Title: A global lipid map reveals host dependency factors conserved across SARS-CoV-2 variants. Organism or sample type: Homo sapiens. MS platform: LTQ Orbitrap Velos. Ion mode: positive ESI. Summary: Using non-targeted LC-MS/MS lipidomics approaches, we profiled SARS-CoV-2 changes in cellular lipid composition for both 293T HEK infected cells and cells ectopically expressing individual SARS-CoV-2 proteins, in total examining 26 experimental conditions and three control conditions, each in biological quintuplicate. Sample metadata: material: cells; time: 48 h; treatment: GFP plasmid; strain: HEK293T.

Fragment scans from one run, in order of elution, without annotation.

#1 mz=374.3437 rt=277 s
91.0491 11
241.1615 7
282.3431 100
283.3304 7
313.3363 43
329.2196 39
330.2239 7
338.3752 13
356.0890 30
357.2385 11

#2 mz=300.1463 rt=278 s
97.0561 2
102.1201 5
238.2532 100
239.2534 64
253.2032 4
254.1679 15
282.2003 25
283.2420 11

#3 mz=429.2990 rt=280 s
253.0800 13
308.3741 68
318.9405 15
341.0548 59
347.0114 16
371.3246 100
393.2861 16
410.2892 18
411.2726 82
412.3331 14

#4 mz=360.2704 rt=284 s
118.0969 13
135.1232 5
200.2211 100
214.1804 52
225.2217 5
278.2124 27
298.2239 5
311.2069 23
342.2763 19
343.2334 8

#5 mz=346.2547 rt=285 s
91.1160 8
119.0930 44
200.1565 12
211.2083 6
254.2338 100
264.1559 26
284.2878 19
285.2316 26
327.3032 53
328.3749 72

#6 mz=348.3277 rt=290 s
91.1055 16
238.2873 7
256.2705 100
305.9832 2
312.3351 3
313.9178 2
316.2857 6
327.9436 3
330.2166 19
331.1110 3

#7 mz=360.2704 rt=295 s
118.0363 31
135.0169 63
165.1041 19
200.1148 92
214.1982 28
277.3061 8
278.2607 100
311.1430 84
341.6907 8
343.3153 8

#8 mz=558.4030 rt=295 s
309.2106 26
417.2934 25
457.3209 52
466.0881 27
512.3588 28
522.3077 28
523.4163 52
535.1824 20
540.3306 100
541.3678 57

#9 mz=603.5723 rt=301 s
241.2720 17
265.0945 52
302.3357 100
303.2719 21
502.8521 15
521.1989 34
530.6690 15
545.1679 30
585.3552 39
594.8999 21

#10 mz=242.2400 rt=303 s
81.1059 4
95.0888 11
184.1237 100
189.1721 4
207.1289 15
224.2032 16
225.2863 19

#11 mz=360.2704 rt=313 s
118.1570 20
200.1151 97
278.2969 100
286.3143 25
297.3166 50
310.2329 16
311.2213 74
315.2392 87
342.3595 72
343.3445 37

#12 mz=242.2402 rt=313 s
130.0560 1
204.8857 1
207.1400 2
225.1504 2
242.2396 100

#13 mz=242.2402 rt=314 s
112.0927 7
142.1341 29
156.0885 17
162.2095 5
167.9454 4
168.8441 6
207.1981 28
214.2394 8
224.2104 74
225.1964 100

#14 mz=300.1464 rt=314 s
90.0555 16
148.1023 1
211.2068 2
268.2650 2
282.2447 6
292.9642 1
300.1466 100

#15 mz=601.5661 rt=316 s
301.2870 100
417.2511 14
453.0074 27
537.1489 15
541.1791 37
542.6705 23
543.4294 35
570.9724 19
583.4135 72
584.5602 59

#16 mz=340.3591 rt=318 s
91.0549 1
142.9394 2
302.2862 5
340.3592 100

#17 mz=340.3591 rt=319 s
135.1779 11
164.1647 10
184.9453 8
187.1867 7
222.2662 8
268.2659 8
281.2963 52
295.2269 10
322.2511 100
323.1489 47

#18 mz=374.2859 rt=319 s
94.0582 1
98.9594 1
128.1644 1
200.1426 1
214.1600 2
282.2796 1
313.2872 1
357.8617 1
374.2856 100

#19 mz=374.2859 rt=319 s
136.1187 23
228.1976 29
282.2990 68
292.2502 39
313.3458 100
315.3202 15
333.2696 48
336.4101 17
356.4259 38
357.4024 14

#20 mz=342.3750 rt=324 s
254.1539 8
281.3113 9
282.3031 37
283.2814 100
296.2852 9
299.3370 7
300.3540 13
304.2935 14
324.3613 46
325.2845 22

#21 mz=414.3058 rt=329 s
88.0757 39
145.0318 6
211.1848 9
218.9673 13
288.1620 5
327.2693 7
355.0045 6
356.1570 9
370.4198 7
397.2596 100

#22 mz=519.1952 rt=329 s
274.0096 1
283.0384 3
365.1159 5
431.9552 1
437.1165 21
438.1186 5
462.1531 1
473.0631 1
510.7386 1
519.1951 100

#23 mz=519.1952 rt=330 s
365.1075 44
417.2984 23
418.3351 41
437.0914 100
438.1072 31
459.1361 30
461.3170 40
487.1902 20
500.4698 100
501.4274 62

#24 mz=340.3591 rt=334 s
143.0009 18
178.2283 14
179.1975 10
280.3013 10
281.2225 90
282.1780 11
298.2589 13
304.2555 47
322.3429 100
323.3605 14

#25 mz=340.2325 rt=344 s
91.0550 17
142.9393 100
143.9393 14
248.1970 18
254.1465 15
272.8139 16
281.2498 16
302.2852 42
323.9805 16
340.2279 48

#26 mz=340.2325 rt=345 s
109.1467 29
143.0000 55
151.1070 24
178.2225 79
235.2920 31
248.1392 40
266.3318 50
281.1878 100
304.3264 32
312.3889 41

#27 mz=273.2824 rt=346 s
241.2368 17
242.2399 100
256.2556 18
273.2821 78

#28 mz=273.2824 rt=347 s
240.1893 4
241.2211 45
242.2399 100
255.1721 14
256.2254 25

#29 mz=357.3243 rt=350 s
143.1730 8
165.2092 9
247.2383 18
265.2902 100
269.3325 5
283.1633 46
296.3330 7
299.2930 54
338.4209 12
339.4061 68

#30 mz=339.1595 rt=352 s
91.0547 13
142.9394 85
210.2232 2
212.2386 6
246.2001 15
247.2029 3
302.2863 9
303.2885 4
339.1596 100

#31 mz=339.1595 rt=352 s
90.9711 10
142.8608 99
207.1945 9
213.1739 10
246.2049 52
247.3014 15
265.3266 20
302.2813 100
303.2609 49
321.3267 39

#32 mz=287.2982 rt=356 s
240.2341 3
241.2369 30
242.2399 47
287.2979 100

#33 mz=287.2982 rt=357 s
240.2731 15
241.2651 100
242.2492 33

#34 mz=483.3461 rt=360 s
171.0698 14
227.1320 12
296.2086 21
302.0152 27
425.1086 35
437.1745 17
447.2503 18
451.1883 15
465.3349 41
466.3658 100

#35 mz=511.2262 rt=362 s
102.1284 3
133.0873 1
240.9079 2
283.0372 5
353.1756 5
365.1157 20
366.1182 3
429.1475 10
430.1520 1
511.2262 100

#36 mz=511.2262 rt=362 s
133.1234 23
229.2022 31
240.9754 31
273.2911 25
353.2101 33
365.1539 100
371.2826 38
410.2883 54
429.2506 31
493.4960 31

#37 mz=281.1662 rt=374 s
99.0919 10
126.9805 8
149.0240 45
150.0274 92
151.0290 100
185.0288 8
188.1952 8
190.0592 8
259.0252 8

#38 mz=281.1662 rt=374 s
149.1167 9
149.9453 12
150.9885 21
205.0013 27
206.0767 51
207.0293 100
235.2971 3
245.2970 6
263.1790 22

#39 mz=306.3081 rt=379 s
91.0549 17
92.0748 8
213.2726 100
214.2235 2

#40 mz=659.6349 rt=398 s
329.1768 100
330.2703 41
331.3970 43
459.1754 33
460.2768 35
577.3680 41
601.2624 51
615.0889 46
641.5999 83
642.5549 93

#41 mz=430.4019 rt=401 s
102.0824 100
329.3376 12
331.2106 16
412.3507 8
413.4077 4

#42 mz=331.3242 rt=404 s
115.0873 6
116.0909 5
130.0873 3
147.1134 2
242.2407 3
268.2649 14
269.2684 29
270.2716 100
331.3232 24

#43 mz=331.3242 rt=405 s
115.0562 3
116.0390 3
241.1747 3
268.2723 18
269.2513 100
270.2438 53

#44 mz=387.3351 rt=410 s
143.1899 29
257.3065 13
265.9998 10
275.2370 14
309.3855 13
326.3846 13
340.6614 17
345.1321 34
369.4180 100
370.3838 21

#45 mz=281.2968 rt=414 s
135.1579 14
153.1724 15
161.1456 8
197.2536 11
199.0349 34
215.0350 44
221.1640 8
235.1376 8
263.2185 100
264.2019 13

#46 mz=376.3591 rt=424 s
91.0237 33
100.1269 7
136.0842 77
268.3158 100
284.3087 78
285.1583 10
292.2106 10
331.3034 15
358.3578 58
359.3279 8

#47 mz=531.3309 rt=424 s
311.1667 4
388.3093 4
389.3203 18
390.2729 100
471.2929 28
472.3734 13
473.2715 30
485.4065 7
512.3370 4
513.4084 14

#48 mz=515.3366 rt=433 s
104.1074 3
135.0811 7
184.0744 5
277.1635 19
295.1465 2
295.1742 100

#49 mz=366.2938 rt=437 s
91.0798 6
240.2739 23
274.2269 56
330.3504 100
348.3675 5

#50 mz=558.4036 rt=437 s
295.1330 100
417.4007 3
418.7654 2
419.4594 8
420.3982 29
455.7337 3
457.1388 31
540.4518 4
541.4172 5

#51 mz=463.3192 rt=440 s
112.8524 8
186.8681 8
267.9530 9
290.7619 9
323.9889 14
345.7786 10
383.3157 100
413.6729 9

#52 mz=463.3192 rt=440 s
376.3422 4
380.2955 6
383.2921 100
383.9580 7
403.3127 5
405.1909 3
427.4259 4
444.3064 10
445.3177 27
446.2183 13

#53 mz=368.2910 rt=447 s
91.0701 28
92.0991 5
136.1077 8
240.2520 87
274.2206 28
275.2405 57
276.2686 100
330.3712 42
350.3176 26
351.2033 3

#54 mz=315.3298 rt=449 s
269.2685 17
270.2715 44
315.3293 100

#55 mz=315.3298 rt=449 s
268.3014 13
269.2969 100
270.3094 62

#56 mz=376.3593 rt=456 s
97.0690 3
136.0515 100
152.1230 5
239.2137 10
240.2326 8
241.2589 4
252.2113 4
268.2710 15
284.2413 14
358.3039 8

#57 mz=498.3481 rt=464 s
104.0964 9
105.0585 3
184.0418 30
185.0466 12
186.0569 8
478.3830 6
479.4163 33
480.3535 100

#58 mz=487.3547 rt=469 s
272.2979 2
315.3401 2
346.3351 100

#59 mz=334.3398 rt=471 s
91.0270 18
92.0739 7
235.1443 3
240.2964 36
241.2775 100
297.2690 2
316.3430 8

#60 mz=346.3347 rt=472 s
121.0858 24
135.1261 33
156.0842 75
157.1260 58
172.0471 45
173.0624 33
254.3093 65
272.3118 100
286.3018 68
328.3618 35

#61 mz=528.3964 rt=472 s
104.1077 40
184.0745 100
284.8341 2
298.3307 4
307.8701 3
340.6653 2
361.4452 3
452.3151 4
511.3910 22
518.4310 3

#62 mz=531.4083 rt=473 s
104.1077 47
105.1109 13
167.9808 4
184.0745 100
185.0781 30
186.0790 11
470.2667 3
512.3951 9
513.3974 4
531.4080 10

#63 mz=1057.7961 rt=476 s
511.3762 19
528.6220 7
529.6090 100
543.3669 7
631.4982 2
632.4515 25

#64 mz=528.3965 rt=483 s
184.0434 37
470.2136 4
509.4216 3
510.4425 100
511.3969 26

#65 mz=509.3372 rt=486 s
164.0230 4
184.1781 4
367.4210 13
368.3509 41
386.4381 10
447.4217 31
453.4516 3
465.4693 40
490.4943 10
491.3562 100

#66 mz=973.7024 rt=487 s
346.3636 14
469.4018 15
487.3523 100
488.3088 2
912.6771 6
955.8236 3

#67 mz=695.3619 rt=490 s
184.0392 100
185.1334 32
477.5015 11
551.5369 17
613.1437 30
635.4133 19
637.4447 20
663.6068 10
676.6228 12
677.5555 28

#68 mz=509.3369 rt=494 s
447.2981 2
448.2979 94
465.4540 4
466.2893 100
491.2652 15

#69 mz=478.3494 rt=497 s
117.9733 19
200.1552 52
396.2354 100
397.1234 15
419.4354 7
420.4043 11
442.3312 7
459.6559 10
460.4133 53
461.2479 23

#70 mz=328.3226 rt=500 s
327.3148 1
327.3266 1
327.3836 100
328.2705 2
328.3232 21
328.3860 13

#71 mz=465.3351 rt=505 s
283.2674 22
333.3309 13
345.2895 13
378.4261 33
405.4248 34
407.4176 14
419.3600 14
446.7128 38
447.4685 100
448.4177 41

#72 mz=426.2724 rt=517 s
105.0704 100
106.0738 69
107.0770 11
226.1331 3
227.1356 4
253.1525 4
302.1658 3
303.1674 4
330.1967 3
331.2002 6

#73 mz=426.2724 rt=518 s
105.0381 12
106.1004 8
225.0898 15
226.0837 33
227.0941 18
301.1549 13
302.1487 83
303.1591 100
331.1984 7
408.3524 5

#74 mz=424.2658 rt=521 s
105.0669 12
225.1229 39
301.1576 100
329.1613 8

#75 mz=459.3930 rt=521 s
159.1888 3
301.2781 3
368.0070 3
369.3201 50
401.4391 2
403.4016 2
417.3306 3
440.4626 5
441.3851 12
442.3561 100

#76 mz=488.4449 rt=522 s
308.2619 6
330.2896 3
347.3534 21
369.2828 16
415.1234 3
427.4054 10
445.2923 11
452.3079 5
470.3394 100
471.2381 28

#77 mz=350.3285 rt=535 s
117.0836 3
143.1022 6
170.0950 3
171.1926 98
189.2311 6
218.1199 78
234.1021 3
265.8286 4
332.2265 15
333.3891 100

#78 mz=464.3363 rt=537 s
156.1389 10
171.1399 9
292.3015 100
295.7892 6
297.0121 5
310.3120 46
390.2817 14
403.2328 5
446.3076 19
457.1251 6

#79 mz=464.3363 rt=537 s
292.2223 3
310.2880 13
377.1539 100
446.2385 41
447.2078 4

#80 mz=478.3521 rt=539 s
102.1282 100
123.8308 4
221.9287 5
236.0494 5
240.7409 4
254.2352 5
285.7977 8
456.7476 5
460.3596 8
478.3491 89

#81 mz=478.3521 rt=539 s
336.2397 6
371.3834 6
376.3733 10
377.2245 100
412.3017 6
432.3600 11
433.3247 13
446.3906 8
460.3727 72
461.4500 19

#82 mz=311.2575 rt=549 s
128.9542 1
137.1083 1
201.8183 1
211.8990 1
266.1729 1
268.2646 3
282.2815 4
285.8499 1
298.8860 1
311.2586 100

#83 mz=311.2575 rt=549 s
109.1231 10
135.1350 10
165.1147 7
237.1862 11
250.2514 8
268.2948 100
269.2285 13
275.2731 21
282.3430 38
293.1817 26

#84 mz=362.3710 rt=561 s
91.0370 32
92.0638 12
268.3344 100
270.3226 12
362.3751 9

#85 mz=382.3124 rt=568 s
159.0639 9
265.2965 8
300.1929 100
301.0787 8
309.3210 7
322.2675 9
323.2426 11
336.3795 5
364.4131 72
365.3539 27

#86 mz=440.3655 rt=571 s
102.0947 7
262.8799 5
350.3640 4
354.2631 4
358.1823 11
359.2135 5
396.2831 8
397.2636 6
422.4759 100
423.4093 39

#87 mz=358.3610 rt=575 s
123.0025 6
145.0792 20
146.1266 8
241.2965 21
272.0983 8
282.3359 53
297.3672 29
313.3726 6
326.3876 6
340.3946 100

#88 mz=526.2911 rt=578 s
167.9808 26
185.9917 2
465.2379 100
483.2522 4
526.2911 95

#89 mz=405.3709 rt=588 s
105.0702 49
116.0279 26
162.0426 25
198.2198 29
240.0742 26
264.8688 28
309.8224 31
323.2022 28
323.9877 30
327.1758 100

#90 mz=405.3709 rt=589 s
133.0486 16
195.1020 47
323.0744 17
327.2769 100
331.3010 24
345.0548 18
347.1533 18
369.2682 21
387.4106 88
388.3963 22

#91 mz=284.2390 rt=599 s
184.1705 1
207.2274 1
219.1633 1
249.1873 2
266.2122 2
267.1969 1
284.2392 100

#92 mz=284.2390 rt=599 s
74.1019 16
179.1435 4
181.1686 5
184.1615 34
186.1003 4
198.7974 4
200.2251 4
249.2357 32
266.3236 95
267.2456 100

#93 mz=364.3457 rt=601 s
253.3102 8
254.3215 23
272.3400 100
290.3388 71
344.4245 2
345.3780 16
346.3839 61

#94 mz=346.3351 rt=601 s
95.1149 4
98.1255 7
111.1274 4
121.1226 8
135.1290 10
254.3004 41
271.3280 23
272.3350 100
290.2830 13
328.4022 9

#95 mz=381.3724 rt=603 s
210.7800 2
237.0886 4
289.2284 4
307.1106 4
323.3988 3
346.3786 16
353.3287 4
362.4278 6
363.3866 66
364.3263 100

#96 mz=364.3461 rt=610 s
254.2753 21
265.2171 2
270.3343 4
271.3142 24
272.2968 100
289.2796 7
290.3021 66
344.3738 3
346.3606 57

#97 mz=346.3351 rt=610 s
129.0727 5
155.1376 4
174.2088 4
191.1833 4
254.3183 27
272.2979 100
290.2911 13
315.2470 5
328.3086 30
329.3174 6

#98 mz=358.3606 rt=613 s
88.9073 36
107.1417 45
115.0389 45
145.1572 94
263.0534 58
269.2337 48
286.2662 26
301.1695 100
310.2400 22
341.3185 84

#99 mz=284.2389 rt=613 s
91.9450 1
93.0225 1
97.1017 1
184.1706 1
249.1873 2
266.2141 2
267.1982 1
284.2393 100

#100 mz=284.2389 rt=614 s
184.1821 23
211.1151 7
214.0733 4
222.2614 3
226.1860 5
239.1151 4
249.2372 25
266.2287 100
267.2968 71
275.7284 3
